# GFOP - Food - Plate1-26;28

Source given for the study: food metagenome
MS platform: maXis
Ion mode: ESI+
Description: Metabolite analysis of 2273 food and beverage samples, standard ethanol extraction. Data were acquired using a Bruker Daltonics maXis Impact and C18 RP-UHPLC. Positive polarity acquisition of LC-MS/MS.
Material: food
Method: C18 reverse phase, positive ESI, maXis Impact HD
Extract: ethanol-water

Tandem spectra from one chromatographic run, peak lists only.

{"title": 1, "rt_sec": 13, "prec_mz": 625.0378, "msms": {"393.9707": 17,"413.9766": 14,"415.9742": 14,"455.9879": 17,"475.9933": 20,"477.9891": 37,"540.0059": 102,"541.0084": 14,"558.0164": 35,"622.0289": 999,"623.0316": 170}}

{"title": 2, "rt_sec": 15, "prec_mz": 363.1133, "msms": {"97.0277": 49,"115.0384": 29,"127.0389": 115,"128.0417": 26,"132.0366": 22,"138.0343": 26,"143.0182": 100,"145.0512": 41,"147.0433": 34,"153.0394": 34,"155.0194": 139,"156.0231": 31,"161.0298": 131,"163.0280": 34,"163.0582": 22,"173.0299": 167,"174.0378": 47,"175.0281": 22,"183.0505": 88,"185.0404": 313,"191.0405": 41,"192.0544": 100,"201.0582": 24,"203.0519": 999,"204.0451": 64,"215.0395": 22,"221.0513": 47,"233.0514": 60,"234.0543": 25,"245.0484": 79,"263.0590": 133,"264.0638": 37,"265.0613": 27,"273.0810": 32,"275.0591": 52,"293.0738": 23}}

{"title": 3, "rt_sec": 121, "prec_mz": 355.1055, "msms": {"117.0304": 64,"135.0431": 194,"145.0281": 160,"149.0119": 36,"163.0397": 999,"164.0414": 100,"177.0547": 45}}

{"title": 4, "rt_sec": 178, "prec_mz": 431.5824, "msms": {"84.0773": 86,"86.0980": 56,"110.0727": 153,"129.1021": 243,"156.0779": 203,"209.0922": 38,"226.1313": 40,"244.1275": 44,"303.0506": 999,"304.0571": 90,"341.1577": 78}}

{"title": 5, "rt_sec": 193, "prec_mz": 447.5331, "msms": {"84.0430": 29,"86.0991": 25,"110.0706": 130,"136.0751": 240,"137.0828": 22,"146.0591": 27,"167.0935": 50,"172.0641": 26,"181.0614": 40,"183.1483": 37,"195.0855": 27,"217.0823": 91,"221.0917": 30,"239.1166": 34,"247.1085": 24,"247.1333": 29,"259.0621": 23,"275.1283": 38,"287.0530": 157,"302.0416": 47,"317.0658": 999,"318.0690": 172,"319.0732": 27,"340.1629": 39,"358.1725": 29}}

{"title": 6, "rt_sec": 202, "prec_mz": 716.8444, "msms": {"86.0977": 44,"102.0558": 33,"110.0717": 749,"111.0769": 31,"130.0486": 40,"147.0758": 121,"197.1301": 66,"224.1154": 46,"225.1155": 32,"251.1495": 34,"252.1094": 54,"260.1601": 102,"327.1294": 35,"354.1652": 41,"397.2224": 54,"511.2640": 55,"564.7590": 148,"565.2618": 124,"565.7698": 32,"573.2691": 282,"573.7719": 200,"574.2754": 64,"578.7526": 38,"581.3093": 38,"587.2673": 330,"587.7700": 186,"588.2697": 67,"629.8094": 39,"630.3091": 32,"643.8077": 119,"644.3066": 80,"708.3296": 76,"708.8345": 61,"709.3382": 34,"710.3486": 70,"716.8430": 999}}

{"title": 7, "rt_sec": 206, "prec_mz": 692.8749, "msms": {"72.0834": 31,"129.1031": 44,"147.0761": 41,"171.1473": 44,"186.1212": 43,"187.0717": 254,"188.0752": 46,"199.1449": 58,"212.1013": 33,"241.1203": 52,"258.1421": 107,"286.0811": 32,"286.1397": 999,"287.1431": 98,"313.1497": 32,"340.1870": 64,"357.2170": 115,"358.2173": 42,"385.2087": 669,"386.2098": 128,"439.2617": 32,"451.2408": 224,"451.7374": 100,"452.2409": 31,"456.2791": 103,"458.2374": 33,"484.2792": 158,"485.2782": 52,"500.7750": 47,"555.2900": 96,"556.2918": 49,"589.3333": 32,"606.2900": 35,"642.3159": 49,"643.3255": 31,"692.8837": 35}}

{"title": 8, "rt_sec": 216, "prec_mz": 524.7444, "msms": {"87.0582": 37,"101.0705": 47,"110.0720": 41,"120.0816": 146,"129.0648": 39,"166.0888": 86,"169.0636": 52,"173.0748": 36,"177.0932": 35,"181.0524": 39,"186.0852": 71,"193.0517": 45,"215.1388": 38,"238.0830": 57,"297.1203": 45,"317.0664": 691,"318.0680": 999,"319.0712": 186,"320.0786": 58,"329.0643": 233,"330.0736": 62,"347.0899": 39,"406.1204": 39,"423.1561": 39,"434.1674": 36,"440.1559": 54}}

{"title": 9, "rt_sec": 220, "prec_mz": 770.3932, "msms": {"70.0662": 35,"127.0857": 127,"141.1035": 177,"169.0983": 197,"184.1133": 37,"186.0865": 80,"186.1234": 999,"187.1245": 48,"196.1081": 50,"197.0921": 96,"214.1182": 333,"215.1193": 60,"227.0993": 48,"294.1101": 79,"311.1342": 95,"314.1448": 47,"328.1622": 105,"396.1814": 35,"688.8529": 41,"713.3979": 114,"713.9005": 124,"714.4016": 67,"744.3864": 38}}

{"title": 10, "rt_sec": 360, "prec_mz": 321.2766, "msms": {"139.0747": 110,"209.1509": 999,"210.1570": 89,"321.2740": 155}}

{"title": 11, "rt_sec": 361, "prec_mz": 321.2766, "msms": {"127.0712": 45,"139.0722": 57,"209.1517": 999,"210.1521": 152,"321.2796": 118}}

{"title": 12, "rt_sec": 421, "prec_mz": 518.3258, "msms": {"86.0997": 52,"104.1062": 297,"146.9812": 171,"184.0768": 62,"313.2765": 197,"459.2480": 999,"460.2516": 246,"461.2517": 120}}

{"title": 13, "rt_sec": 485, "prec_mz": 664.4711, "msms": {"365.1027": 175,"366.1102": 59,"540.0015": 69,"621.9429": 72,"622.0307": 696,"623.0365": 94,"664.4657": 999}}

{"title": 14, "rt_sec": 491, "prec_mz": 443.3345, "msms": {"231.0771": 28,"441.3551": 169,"443.3355": 999}}

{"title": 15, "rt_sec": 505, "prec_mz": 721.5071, "msms": {"133.0833": 55,"365.1047": 151,"721.5063": 999}}

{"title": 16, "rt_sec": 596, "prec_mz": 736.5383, "msms": {"108.0869": 16,"117.0900": 16,"365.1128": 18,"736.5323": 999}}

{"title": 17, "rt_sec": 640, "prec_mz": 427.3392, "msms": {"165.0917": 283,"177.0910": 94,"191.1115": 54,"203.0532": 107,"365.1042": 116,"427.3376": 999}}

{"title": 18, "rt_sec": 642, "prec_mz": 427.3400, "msms": {"165.0912": 183,"191.1090": 54,"203.0498": 94,"205.1254": 96,"427.3379": 999}}

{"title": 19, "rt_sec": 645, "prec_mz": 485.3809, "msms": {"485.3051": 61,"485.3799": 999}}

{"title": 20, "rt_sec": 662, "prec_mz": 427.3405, "msms": {"203.0537": 227,"365.1071": 73,"425.3570": 58,"427.3397": 999}}

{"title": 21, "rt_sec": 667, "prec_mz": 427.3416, "msms": {"185.0383": 34,"203.0541": 187,"365.1042": 84,"425.2937": 49,"427.3397": 999}}

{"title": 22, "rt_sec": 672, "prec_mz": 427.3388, "msms": {"203.0516": 101,"365.1069": 70,"425.3647": 42,"427.3401": 999}}

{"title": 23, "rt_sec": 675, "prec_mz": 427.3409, "msms": {"203.0540": 184,"365.1005": 77,"425.2876": 38,"427.3414": 999}}

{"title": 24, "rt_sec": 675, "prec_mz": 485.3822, "msms": {"135.0044": 39,"203.0509": 57,"365.1075": 35,"485.3809": 999}}

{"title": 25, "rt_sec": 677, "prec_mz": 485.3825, "msms": {"135.0035": 34,"203.0538": 99,"482.5595": 35,"485.3802": 999}}

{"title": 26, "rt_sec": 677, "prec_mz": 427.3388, "msms": {"203.0516": 121,"365.1082": 62,"425.2884": 42,"427.3397": 999}}

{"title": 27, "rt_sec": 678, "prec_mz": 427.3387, "msms": {"203.0565": 177,"365.1059": 73,"425.2902": 42,"427.3411": 999}}

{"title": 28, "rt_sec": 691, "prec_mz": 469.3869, "msms": {"135.0037": 70,"466.5342": 299,"467.5366": 169,"469.3862": 999}}

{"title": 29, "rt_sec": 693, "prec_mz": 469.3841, "msms": {"135.0067": 77,"466.5360": 391,"467.5414": 219,"469.3882": 999}}

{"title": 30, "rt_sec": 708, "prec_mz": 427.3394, "msms": {"135.0035": 51,"185.0409": 50,"203.0529": 93,"365.1059": 72,"427.3389": 999}}

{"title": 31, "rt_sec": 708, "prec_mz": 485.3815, "msms": {"135.0028": 87,"485.3813": 999}}

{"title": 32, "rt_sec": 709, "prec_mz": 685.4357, "msms": {"135.0050": 5,"685.4356": 999}}

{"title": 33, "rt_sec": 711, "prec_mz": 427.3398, "msms": {"135.0033": 60,"203.0517": 128,"365.1099": 44,"425.2762": 31,"427.3394": 999}}

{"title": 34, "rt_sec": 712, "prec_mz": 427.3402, "msms": {"203.0560": 63,"365.1075": 31,"425.2936": 26,"425.3603": 30,"427.3396": 999}}

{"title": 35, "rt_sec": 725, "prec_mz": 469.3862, "msms": {"135.0043": 96,"466.5349": 247,"467.5408": 135,"469.3876": 999}}

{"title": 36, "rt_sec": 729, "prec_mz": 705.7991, "msms": {"135.0027": 46,"203.0510": 44,"365.1066": 105,"394.2465": 56,"423.2638": 52,"690.1407": 78,"690.4703": 67,"703.5370": 76,"705.8018": 999}}

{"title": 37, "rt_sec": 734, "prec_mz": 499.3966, "msms": {"203.0502": 31,"365.1063": 107,"366.1119": 17,"495.5736": 18,"496.5726": 31,"499.3975": 999}}

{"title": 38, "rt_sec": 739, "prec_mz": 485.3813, "msms": {"483.4096": 37,"485.3828": 999}}

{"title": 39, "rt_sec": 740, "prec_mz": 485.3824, "msms": {"135.0029": 49,"485.3817": 999}}

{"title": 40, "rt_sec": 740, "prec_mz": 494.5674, "msms": {"270.3128": 26,"494.5677": 999}}
